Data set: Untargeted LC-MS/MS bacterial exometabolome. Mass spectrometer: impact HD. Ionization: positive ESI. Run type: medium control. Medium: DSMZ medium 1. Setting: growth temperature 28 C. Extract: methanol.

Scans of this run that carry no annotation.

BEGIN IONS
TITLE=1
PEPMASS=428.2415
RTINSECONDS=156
70.014 517
84.034 266
86.050 633
110.030 296
127.049 504
129.065 999
155.049 485
173.062 744
183.121 275
203.076 616
END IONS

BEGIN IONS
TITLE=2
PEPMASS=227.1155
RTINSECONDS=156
86.013 659
86.050 120
114.014 265
114.051 319
125.033 145
136.076 345
153.105 160
170.038 372
199.117 301
227.116 999
END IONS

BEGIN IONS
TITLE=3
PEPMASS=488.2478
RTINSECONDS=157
104.010 475
120.041 524
147.042 999
183.120 964
211.119 443
244.108 833
341.170 658
342.172 559
357.202 555
488.249 482
END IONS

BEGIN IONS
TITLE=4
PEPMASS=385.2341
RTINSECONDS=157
70.014 381
86.049 170
110.029 136
129.064 181
169.103 273
183.121 999
189.095 292
197.102 238
211.119 395
286.159 749
END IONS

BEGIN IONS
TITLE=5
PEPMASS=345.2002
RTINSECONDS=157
72.030 323
84.033 244
86.049 999
110.030 340
120.041 252
127.049 222
129.065 778
141.067 222
143.083 533
188.043 260
END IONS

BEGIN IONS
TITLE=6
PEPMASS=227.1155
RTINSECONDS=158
67.997 264
86.013 740
86.050 335
114.014 307
114.051 402
136.075 355
153.105 443
170.038 333
199.118 296
227.116 999
END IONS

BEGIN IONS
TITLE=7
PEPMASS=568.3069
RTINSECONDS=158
70.014 170
127.049 483
155.049 914
215.114 483
226.095 263
230.091 999
243.113 249
244.108 535
301.135 490
568.308 350
END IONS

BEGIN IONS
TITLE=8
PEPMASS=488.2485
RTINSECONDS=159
120.041 707
127.049 551
129.064 516
147.042 670
155.049 789
183.121 539
217.109 480
244.108 999
263.120 510
341.169 776
END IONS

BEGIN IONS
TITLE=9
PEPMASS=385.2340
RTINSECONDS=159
70.014 508
86.049 386
110.030 305
129.065 460
169.103 452
183.120 999
189.096 264
197.101 274
211.120 458
286.159 744
END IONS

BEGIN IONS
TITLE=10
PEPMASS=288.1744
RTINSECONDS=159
70.014 137
72.030 337
84.033 161
86.049 372
110.030 196
120.041 201
129.064 999
132.065 118
143.083 168
175.090 128
END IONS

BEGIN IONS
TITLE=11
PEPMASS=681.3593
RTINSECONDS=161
155.048 77
226.096 119
244.108 392
339.190 70
341.169 999
342.172 198
436.249 74
553.296 174
679.380 390
681.366 149
END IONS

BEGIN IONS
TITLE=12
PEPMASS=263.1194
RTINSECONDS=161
70.014 76
84.033 80
86.049 51
103.011 125
110.030 57
116.030 209
120.041 999
121.045 92
129.065 59
130.028 20
END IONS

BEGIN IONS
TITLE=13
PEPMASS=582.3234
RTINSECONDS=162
127.049 426
155.049 999
169.103 255
197.102 170
226.132 233
254.130 399
272.142 512
311.157 173
329.169 417
582.324 470
END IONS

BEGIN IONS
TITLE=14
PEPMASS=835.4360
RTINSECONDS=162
155.049 79
244.108 49
414.190 81
422.232 63
511.248 366
512.251 92
568.272 197
569.275 57
592.308 52
835.437 999
END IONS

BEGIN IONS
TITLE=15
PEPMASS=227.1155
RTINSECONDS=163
70.014 73
84.034 33
110.031 58
115.015 33
125.033 524
153.069 109
181.068 999
182.070 52
183.063 342
184.068 33
END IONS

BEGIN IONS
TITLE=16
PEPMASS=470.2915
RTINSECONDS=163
70.014 365
86.050 547
110.030 348
120.042 359
129.065 699
136.039 335
147.042 444
155.049 382
183.121 999
211.119 675
END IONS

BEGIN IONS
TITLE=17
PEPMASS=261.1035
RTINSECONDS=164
86.013 89
103.012 88
120.041 999
121.045 76
160.080 120
170.038 265
170.066 110
187.095 131
215.094 92
261.105 52
END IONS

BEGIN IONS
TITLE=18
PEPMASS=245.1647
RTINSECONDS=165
70.014 76
83.997 65
84.033 215
86.050 999
87.053 61
103.011 76
110.029 107
120.041 370
129.065 129
227.062 160
END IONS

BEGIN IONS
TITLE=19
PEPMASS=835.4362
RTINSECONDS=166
127.049 72
155.048 142
244.108 213
414.191 93
511.248 348
512.249 94
553.296 107
568.272 172
584.304 77
835.437 999
END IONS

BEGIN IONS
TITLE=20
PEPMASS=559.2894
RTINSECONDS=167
86.050 626
129.064 560
155.049 814
183.121 999
200.077 548
201.063 519
218.090 621
247.091 857
342.172 660
401.177 670
END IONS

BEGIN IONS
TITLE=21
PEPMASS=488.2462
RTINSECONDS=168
70.014 234
86.049 179
120.041 517
129.065 124
147.042 239
217.109 493
244.108 999
245.108 395
341.169 761
342.172 172
END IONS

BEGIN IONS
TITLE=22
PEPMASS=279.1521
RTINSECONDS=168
70.014 222
84.033 109
86.050 908
103.012 107
110.030 100
120.041 999
129.064 111
136.040 128
183.120 105
211.119 100
END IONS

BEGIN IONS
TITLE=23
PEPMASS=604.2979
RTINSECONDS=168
129.064 831
136.039 651
155.048 602
169.103 527
197.102 692
227.079 783
233.106 566
261.104 999
326.157 674
489.230 589
END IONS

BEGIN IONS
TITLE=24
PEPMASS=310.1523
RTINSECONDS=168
70.014 250
84.034 159
104.010 241
120.041 344
129.065 321
130.049 165
147.079 387
217.110 368
244.145 999
245.149 135
END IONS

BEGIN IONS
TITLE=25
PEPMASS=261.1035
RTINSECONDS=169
84.033 75
86.013 177
103.011 85
114.014 165
120.041 999
121.044 86
129.065 75
170.038 695
170.065 88
261.104 136
END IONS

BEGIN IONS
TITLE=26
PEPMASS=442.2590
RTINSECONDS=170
70.014 169
86.050 421
120.041 239
129.065 405
143.083 166
157.064 165
173.062 999
183.120 138
186.095 283
229.132 143
END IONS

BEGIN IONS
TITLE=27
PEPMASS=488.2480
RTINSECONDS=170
70.014 475
86.050 763
120.041 917
129.064 517
147.042 334
211.119 369
217.109 455
244.108 999
245.108 345
341.169 716
END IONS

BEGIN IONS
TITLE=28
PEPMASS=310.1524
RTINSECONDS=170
70.014 282
84.033 236
86.050 182
104.010 253
120.042 461
129.064 458
130.049 197
147.078 403
217.109 390
244.144 999
END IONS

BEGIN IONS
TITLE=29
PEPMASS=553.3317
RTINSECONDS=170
70.014 228
86.050 301
120.041 280
129.064 338
136.039 240
155.049 310
183.120 354
211.119 459
244.108 999
245.094 323
END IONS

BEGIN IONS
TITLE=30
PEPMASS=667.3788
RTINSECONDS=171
155.049 801
183.121 770
226.095 681
244.108 517
254.130 499
272.142 999
311.193 633
329.168 943
396.215 421
667.380 863
END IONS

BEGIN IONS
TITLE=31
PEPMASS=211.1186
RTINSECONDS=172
70.014 241
86.049 245
98.016 223
114.051 116
138.092 358
153.032 145
154.040 999
155.121 153
183.121 279
211.120 344
END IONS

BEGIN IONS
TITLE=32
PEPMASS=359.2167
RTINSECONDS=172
86.049 999
110.030 269
120.041 518
129.065 424
141.066 187
143.083 360
166.056 167
183.084 152
188.043 267
201.097 190
END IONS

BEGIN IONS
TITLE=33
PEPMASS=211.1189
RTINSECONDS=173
70.014 475
86.049 139
98.016 233
114.051 288
138.092 523
153.032 120
154.041 999
155.122 140
183.120 249
211.119 563
END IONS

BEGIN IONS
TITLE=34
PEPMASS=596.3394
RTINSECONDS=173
120.041 226
127.049 424
129.065 252
136.040 222
155.049 999
244.109 218
254.130 282
272.142 429
329.169 387
596.343 371
END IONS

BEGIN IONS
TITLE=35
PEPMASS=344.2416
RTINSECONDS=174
70.014 161
86.050 999
110.030 68
120.042 110
129.064 105
183.120 143
187.116 266
199.154 215
229.132 396
231.147 70
END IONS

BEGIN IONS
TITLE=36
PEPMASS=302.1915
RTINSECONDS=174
70.014 33
84.034 79
86.050 739
87.054 41
110.030 83
120.041 168
129.065 87
132.064 57
143.083 999
144.086 76
END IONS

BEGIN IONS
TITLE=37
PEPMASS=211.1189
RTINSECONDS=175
70.014 472
71.994 109
98.016 232
114.051 492
138.092 736
154.040 692
155.121 159
166.091 108
183.121 350
211.120 999
END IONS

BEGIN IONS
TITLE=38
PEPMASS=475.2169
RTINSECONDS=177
70.014 169
86.050 94
120.041 96
129.065 75
155.049 55
171.046 303
183.121 75
219.056 202
229.132 999
230.135 130
END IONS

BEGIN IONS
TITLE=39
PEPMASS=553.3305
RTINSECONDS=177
183.121 166
211.119 195
212.078 440
229.132 999
230.135 124
309.130 155
325.174 240
343.185 135
440.244 233
553.333 304
END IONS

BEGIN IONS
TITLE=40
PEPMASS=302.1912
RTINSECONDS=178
70.014 46
84.033 107
86.049 911
87.053 73
110.030 102
120.041 191
129.064 95
132.064 93
143.083 999
144.086 70
END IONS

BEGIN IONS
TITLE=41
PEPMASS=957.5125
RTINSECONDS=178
226.095 115
314.156 999
315.159 155
434.196 266
436.249 97
524.304 92
531.253 124
616.345 116
644.342 218
645.344 79
END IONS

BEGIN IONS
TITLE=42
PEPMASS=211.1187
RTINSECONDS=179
70.014 673
71.993 159
86.050 104
98.016 427
114.051 440
138.092 736
154.040 586
155.121 129
183.121 380
211.119 999
END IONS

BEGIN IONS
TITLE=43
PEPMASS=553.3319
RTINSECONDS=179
70.014 159
86.050 165
183.121 209
211.119 235
212.078 439
229.132 999
309.132 174
325.173 216
440.244 241
553.331 290
END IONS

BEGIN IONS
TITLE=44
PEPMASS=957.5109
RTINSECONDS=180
226.095 132
314.156 999
315.159 173
434.196 244
436.250 86
524.305 96
531.254 127
616.346 106
644.342 188
645.346 75
END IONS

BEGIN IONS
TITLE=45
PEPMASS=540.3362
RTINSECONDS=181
70.014 113
86.050 139
126.017 94
183.121 490
211.119 494
308.182 155
330.189 302
427.248 999
428.251 261
540.337 95
END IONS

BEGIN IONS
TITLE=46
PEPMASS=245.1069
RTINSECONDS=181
118.025 251
120.041 327
130.028 370
132.044 422
144.046 205
146.026 690
154.041 773
159.059 999
170.029 281
188.042 498
END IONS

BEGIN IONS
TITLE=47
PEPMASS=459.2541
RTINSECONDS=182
70.014 211
98.016 73
126.017 100
169.103 312
195.086 47
197.102 202
263.120 999
264.123 168
360.181 734
361.183 170
END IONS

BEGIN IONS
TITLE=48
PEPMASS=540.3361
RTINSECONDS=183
70.014 122
86.049 163
126.017 91
183.121 450
211.119 464
308.182 138
330.189 298
427.248 999
428.251 243
540.338 95
END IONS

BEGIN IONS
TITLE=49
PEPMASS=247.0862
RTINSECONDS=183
118.025 271
130.028 338
132.044 415
142.030 230
144.045 218
146.026 702
154.040 272
159.060 999
170.029 265
188.043 498
END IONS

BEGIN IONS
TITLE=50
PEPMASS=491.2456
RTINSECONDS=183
70.014 200
120.042 447
136.039 207
188.043 261
199.082 237
201.077 253
227.079 234
229.095 217
245.107 999
344.169 260
END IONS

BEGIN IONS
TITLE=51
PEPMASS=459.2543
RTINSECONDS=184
70.014 206
98.016 71
120.042 76
126.017 95
169.103 325
197.102 226
263.120 999
264.123 167
360.181 709
361.184 170
END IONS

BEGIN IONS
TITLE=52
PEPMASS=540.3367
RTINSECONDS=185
70.014 137
86.049 228
120.041 157
129.065 111
183.121 493
211.119 475
308.182 152
330.189 306
427.247 999
428.251 254
END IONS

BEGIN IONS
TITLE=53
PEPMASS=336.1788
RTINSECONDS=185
70.014 61
86.050 229
110.030 58
120.041 999
121.045 92
129.065 57
143.083 237
166.055 59
177.073 222
201.097 62
END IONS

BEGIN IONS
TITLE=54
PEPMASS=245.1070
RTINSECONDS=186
70.014 125
98.016 211
103.011 81
120.041 751
121.045 78
153.032 125
154.040 999
155.043 86
172.082 143
245.107 86
END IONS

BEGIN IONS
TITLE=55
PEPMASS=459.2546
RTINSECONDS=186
70.014 266
86.049 171
120.041 201
129.064 133
169.103 350
197.102 280
263.120 999
264.123 181
360.180 719
361.184 146
END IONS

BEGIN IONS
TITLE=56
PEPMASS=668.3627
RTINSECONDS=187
120.041 188
129.064 318
136.039 174
183.121 211
211.119 219
212.078 492
229.132 999
244.108 313
427.248 378
440.245 424
END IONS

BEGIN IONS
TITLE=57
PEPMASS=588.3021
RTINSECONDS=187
120.041 231
129.065 234
199.082 368
217.109 423
227.080 539
229.096 350
245.106 242
263.120 473
344.169 999
360.181 561
END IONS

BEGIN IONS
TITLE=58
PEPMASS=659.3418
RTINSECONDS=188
120.042 121
141.067 197
169.066 341
199.081 153
227.080 352
229.095 110
344.169 999
345.172 177
491.245 144
659.341 386
END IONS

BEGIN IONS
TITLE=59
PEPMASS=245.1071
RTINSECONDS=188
70.014 192
86.050 95
98.016 193
110.030 119
120.041 765
153.031 102
154.041 999
172.082 115
217.109 116
245.108 135
END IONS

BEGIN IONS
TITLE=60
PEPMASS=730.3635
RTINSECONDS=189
70.014 133
129.065 153
217.109 283
226.132 158
244.145 999
245.107 115
340.120 203
344.170 144
488.282 143
730.364 934
END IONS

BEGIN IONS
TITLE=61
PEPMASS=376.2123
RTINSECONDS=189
70.014 217
72.030 104
86.049 359
110.030 106
120.041 999
129.065 115
185.136 150
217.111 123
229.132 692
230.135 99
END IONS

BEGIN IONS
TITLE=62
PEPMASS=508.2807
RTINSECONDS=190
120.041 331
136.039 999
155.048 372
217.109 718
229.132 559
233.106 340
244.144 961
261.104 353
337.210 695
365.207 484
END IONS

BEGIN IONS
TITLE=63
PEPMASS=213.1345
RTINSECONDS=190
72.031 181
84.034 224
86.050 224
114.050 138
132.923 110
140.108 999
141.113 108
150.936 282
168.107 230
185.135 137
END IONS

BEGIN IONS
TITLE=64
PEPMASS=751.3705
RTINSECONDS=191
166.055 227
197.102 242
233.106 320
261.104 525
263.120 801
326.157 556
360.181 306
489.230 999
490.234 279
751.371 943
END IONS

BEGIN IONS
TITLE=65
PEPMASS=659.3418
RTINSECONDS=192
120.041 159
141.067 213
169.066 390
199.081 171
227.079 378
229.095 135
344.170 999
345.172 185
491.246 138
659.341 317
END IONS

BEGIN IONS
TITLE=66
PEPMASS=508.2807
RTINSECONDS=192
120.042 443
136.040 999
183.121 677
211.120 486
217.109 716
229.132 570
244.145 937
326.194 555
337.210 648
365.208 463
END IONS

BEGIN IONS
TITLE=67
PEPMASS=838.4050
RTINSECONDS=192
169.103 271
197.102 354
263.120 595
326.157 999
327.161 185
348.143 173
392.174 171
576.264 379
588.303 487
838.404 169
END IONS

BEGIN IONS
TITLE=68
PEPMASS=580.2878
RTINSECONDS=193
70.014 159
86.049 315
120.041 836
129.065 576
136.040 255
183.121 193
209.066 157
268.122 253
433.213 323
580.288 999
END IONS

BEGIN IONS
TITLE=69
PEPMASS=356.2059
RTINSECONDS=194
83.997 167
86.050 999
110.029 119
120.041 149
129.028 185
129.064 134
132.065 215
197.102 463
199.154 176
245.165 80
END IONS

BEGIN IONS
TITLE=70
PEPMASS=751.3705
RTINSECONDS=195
166.055 240
197.102 294
233.106 386
261.104 581
263.120 889
326.158 628
360.181 329
489.230 999
490.233 296
751.371 893
END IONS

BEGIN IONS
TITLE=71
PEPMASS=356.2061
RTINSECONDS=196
83.997 154
84.033 124
86.049 999
110.030 245
120.041 310
129.028 157
129.064 254
132.064 222
197.102 506
199.154 176
END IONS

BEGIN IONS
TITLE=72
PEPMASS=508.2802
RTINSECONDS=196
70.014 378
86.050 437
120.042 999
136.039 963
183.121 588
211.120 469
217.109 540
229.132 559
244.144 710
326.193 391
END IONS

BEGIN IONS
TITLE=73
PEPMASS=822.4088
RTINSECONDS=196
86.049 433
169.103 394
197.102 488
229.132 599
244.108 434
263.120 668
326.156 999
560.269 381
588.302 490
822.413 403
END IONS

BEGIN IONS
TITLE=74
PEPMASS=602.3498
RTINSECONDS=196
70.014 318
86.049 567
120.042 617
129.064 506
136.039 449
155.049 311
183.120 625
211.119 639
229.132 547
279.116 999
END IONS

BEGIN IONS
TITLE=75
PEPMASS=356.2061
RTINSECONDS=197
70.014 110
83.997 194
84.033 107
86.050 999
110.030 171
120.042 226
129.064 220
132.066 204
197.102 411
199.154 97
END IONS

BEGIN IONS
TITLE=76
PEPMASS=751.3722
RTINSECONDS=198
120.042 378
155.049 369
197.101 370
229.132 640
233.106 365
261.104 749
263.120 886
326.157 576
489.231 999
751.371 840
END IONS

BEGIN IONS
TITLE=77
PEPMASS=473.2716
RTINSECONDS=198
70.014 425
86.050 561
120.042 686
129.064 362
136.040 294
183.120 425
201.096 334
211.119 311
217.109 445
229.132 999
END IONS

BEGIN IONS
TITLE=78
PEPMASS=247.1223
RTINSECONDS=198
72.030 77
84.033 89
103.012 137
110.029 106
112.994 205
120.041 999
121.044 98
132.045 67
156.055 63
174.097 577
END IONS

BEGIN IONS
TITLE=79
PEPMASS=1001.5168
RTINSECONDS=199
229.131 131
230.090 94
337.208 83
365.208 152
530.294 92
594.325 297
595.328 76
772.408 133
773.414 78
1001.518 999
END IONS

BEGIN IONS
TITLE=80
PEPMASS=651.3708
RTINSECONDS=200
86.050 245
120.041 322
129.064 241
183.120 299
211.119 325
280.185 235
322.162 246
330.188 403
427.247 999
428.250 208
END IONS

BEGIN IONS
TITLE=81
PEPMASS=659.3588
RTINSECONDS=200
70.014 459
86.050 879
120.042 999
129.064 732
136.039 514
155.050 480
183.120 540
229.131 994
263.121 552
360.180 784
END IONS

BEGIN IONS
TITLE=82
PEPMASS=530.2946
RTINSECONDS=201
70.014 102
120.041 96
127.049 340
155.048 510
156.051 47
183.120 36
229.132 999
230.135 133
284.122 73
302.134 44
END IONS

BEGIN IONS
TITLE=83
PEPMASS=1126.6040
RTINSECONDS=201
244.144 64
337.211 135
365.206 168
366.210 42
454.295 41
519.219 37
608.376 178
609.379 71
673.298 42
1126.603 999
END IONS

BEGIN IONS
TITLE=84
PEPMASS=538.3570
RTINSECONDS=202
70.014 208
86.049 256
120.041 349
129.065 208
136.040 259
169.103 190
183.120 527
211.119 692
215.114 229
229.132 999
END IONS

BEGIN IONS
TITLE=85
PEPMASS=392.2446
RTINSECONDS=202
70.013 74
86.050 489
110.031 110
120.041 999
121.044 109
129.064 106
136.039 140
166.055 88
199.154 106
233.142 118
END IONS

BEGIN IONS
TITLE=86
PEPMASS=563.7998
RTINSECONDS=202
70.014 664
86.050 969
120.042 999
136.040 814
155.049 558
217.109 894
244.144 658
245.109 577
337.212 615
365.207 519
END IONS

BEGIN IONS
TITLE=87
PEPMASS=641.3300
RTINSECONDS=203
70.014 156
120.041 543
183.121 999
211.119 323
217.109 138
245.106 158
286.159 602
330.205 221
425.210 156
538.300 181
END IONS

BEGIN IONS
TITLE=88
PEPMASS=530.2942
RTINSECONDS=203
70.014 121
86.049 158
120.041 234
127.048 324
129.064 132
155.048 545
183.121 92
229.132 999
230.134 143
302.135 82
END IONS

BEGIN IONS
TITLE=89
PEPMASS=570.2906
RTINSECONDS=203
70.014 182
120.041 130
169.103 143
197.102 166
229.132 141
263.120 796
360.181 999
361.184 184
376.213 127
473.271 364
END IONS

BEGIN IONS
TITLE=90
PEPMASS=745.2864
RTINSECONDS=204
86.050 240
120.041 999
129.065 281
235.085 683
245.070 706
302.098 488
360.180 336
371.123 272
417.133 620
536.214 321
END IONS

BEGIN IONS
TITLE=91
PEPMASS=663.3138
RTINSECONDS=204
86.050 129
120.041 214
129.065 110
136.039 113
155.049 97
183.120 118
211.120 122
229.132 119
326.194 78
663.313 999
END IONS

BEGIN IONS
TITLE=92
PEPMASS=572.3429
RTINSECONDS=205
70.014 253
169.103 323
197.102 263
217.109 223
263.120 999
360.181 859
361.184 234
376.213 282
473.271 715
474.274 250
END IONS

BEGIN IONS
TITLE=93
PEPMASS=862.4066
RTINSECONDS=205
169.103 237
197.101 167
263.120 999
264.122 146
326.157 631
372.144 338
443.223 192
471.218 251
588.303 161
600.265 182
END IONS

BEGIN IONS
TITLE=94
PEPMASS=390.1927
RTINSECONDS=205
83.998 70
84.034 80
86.049 295
110.029 122
120.041 999
121.045 92
129.064 111
148.989 75
166.054 76
231.090 160
END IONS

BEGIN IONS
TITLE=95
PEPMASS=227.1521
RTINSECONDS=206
84.033 131
86.050 999
110.029 373
112.991 174
114.051 430
130.028 134
154.126 805
182.054 604
182.127 201
227.153 140
END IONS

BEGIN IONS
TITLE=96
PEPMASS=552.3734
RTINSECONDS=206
70.014 282
86.050 355
120.041 264
183.121 806
211.119 634
229.132 999
326.194 880
342.226 306
439.285 990
440.288 309
END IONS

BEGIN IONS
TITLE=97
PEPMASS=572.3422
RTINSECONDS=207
70.014 317
86.050 349
120.041 348
169.103 430
197.102 434
263.120 804
360.181 623
376.213 356
473.271 999
474.275 313
END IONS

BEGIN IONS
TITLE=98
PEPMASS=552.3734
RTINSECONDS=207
70.014 276
86.049 270
120.041 346
183.120 601
211.120 648
229.131 999
326.194 907
342.228 243
439.285 760
440.289 216
END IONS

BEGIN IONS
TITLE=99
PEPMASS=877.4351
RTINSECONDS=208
70.014 111
129.064 100
217.110 242
226.132 131
244.110 134
244.145 610
245.107 100
245.148 91
488.284 227
877.437 999
END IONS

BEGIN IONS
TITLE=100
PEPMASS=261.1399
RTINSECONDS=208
98.931 72
103.011 103
105.027 93
112.994 87
114.050 89
120.041 999
121.045 95
132.043 74
188.116 199
216.114 53
END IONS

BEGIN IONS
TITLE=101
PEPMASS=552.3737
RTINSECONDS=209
70.014 76
86.050 66
183.121 360
211.119 531
229.132 999
230.135 140
324.215 125
342.227 67
439.285 74
552.375 138
END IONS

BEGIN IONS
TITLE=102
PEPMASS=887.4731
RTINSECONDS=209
261.104 104
337.211 232
344.169 82
365.207 376
366.211 78
480.277 470
481.280 130
627.350 99
772.406 112
887.473 999
END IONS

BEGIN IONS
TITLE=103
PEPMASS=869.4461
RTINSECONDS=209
217.110 292
227.080 238
229.131 99
344.169 999
345.172 181
379.188 125
498.269 125
526.264 124
588.303 302
589.306 87
END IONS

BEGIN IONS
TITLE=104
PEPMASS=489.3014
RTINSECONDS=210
70.014 287
86.049 460
120.041 999
129.065 304
183.121 950
211.120 426
217.110 400
229.132 172
245.108 285
342.226 244
END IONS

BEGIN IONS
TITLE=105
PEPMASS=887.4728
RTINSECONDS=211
120.042 91
229.132 107
261.105 99
337.211 218
365.209 338
480.277 450
481.279 150
627.352 97
772.408 124
887.474 999
END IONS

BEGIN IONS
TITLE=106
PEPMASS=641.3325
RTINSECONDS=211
70.014 91
173.098 84
183.121 236
201.096 139
211.119 172
229.132 999
230.135 132
266.093 73
298.160 240
439.285 117
END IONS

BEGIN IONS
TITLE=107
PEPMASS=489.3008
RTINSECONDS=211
70.013 261
86.050 614
110.030 227
120.041 999
129.065 463
136.039 235
183.121 722
211.119 392
217.109 353
245.108 266
END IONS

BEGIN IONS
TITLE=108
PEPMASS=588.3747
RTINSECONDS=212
86.050 202
120.041 218
183.121 473
211.119 504
217.110 584
245.108 999
324.214 197
358.202 523
471.292 211
588.376 315
END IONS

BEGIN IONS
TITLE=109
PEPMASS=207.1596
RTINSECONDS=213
122.045 691
123.052 123
135.056 120
149.073 154
150.082 198
164.100 119
165.107 999
166.111 117
192.134 122
207.161 486
END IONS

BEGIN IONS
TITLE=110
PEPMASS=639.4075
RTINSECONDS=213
70.014 159
120.041 145
127.049 159
155.049 395
183.121 667
211.119 546
229.132 999
284.122 151
298.160 225
342.227 668
END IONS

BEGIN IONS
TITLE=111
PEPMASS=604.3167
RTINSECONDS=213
70.014 115
104.010 111
120.041 268
201.079 118
217.110 122
229.078 184
229.132 999
245.107 115
376.159 282
604.317 132
END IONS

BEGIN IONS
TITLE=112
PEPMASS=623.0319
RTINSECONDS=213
183.121 230
185.100 108
211.119 163
229.132 999
282.165 303
439.284 132
477.984 172
540.003 526
558.014 177
623.032 775
END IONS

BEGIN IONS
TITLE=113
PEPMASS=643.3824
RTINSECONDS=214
127.049 280
155.049 574
183.121 805
211.119 624
229.132 187
284.123 206
302.134 172
342.226 999
343.231 224
643.383 156
END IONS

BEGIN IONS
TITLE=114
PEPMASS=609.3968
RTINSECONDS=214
70.014 112
143.083 81
171.082 79
183.121 281
211.119 145
229.132 999
230.136 124
268.147 388
353.244 78
439.287 108
END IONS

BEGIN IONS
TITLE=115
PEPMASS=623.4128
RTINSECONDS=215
183.121 269
211.119 210
229.132 974
282.164 319
393.960 220
455.982 187
475.988 217
477.984 362
540.004 999
558.014 362
END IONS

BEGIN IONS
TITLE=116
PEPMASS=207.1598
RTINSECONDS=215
122.045 646
135.056 156
149.074 178
150.081 243
164.099 179
165.108 999
166.111 126
177.109 113
192.135 144
207.160 612
END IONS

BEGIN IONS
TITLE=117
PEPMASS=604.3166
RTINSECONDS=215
70.014 174
86.049 167
104.009 162
120.041 329
201.080 145
229.079 140
229.132 999
245.108 151
376.158 371
604.317 154
END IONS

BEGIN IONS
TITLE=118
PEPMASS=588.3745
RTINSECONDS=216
86.050 257
120.042 287
183.120 574
211.119 633
217.109 622
245.107 999
324.214 211
358.201 488
471.291 177
588.375 280
END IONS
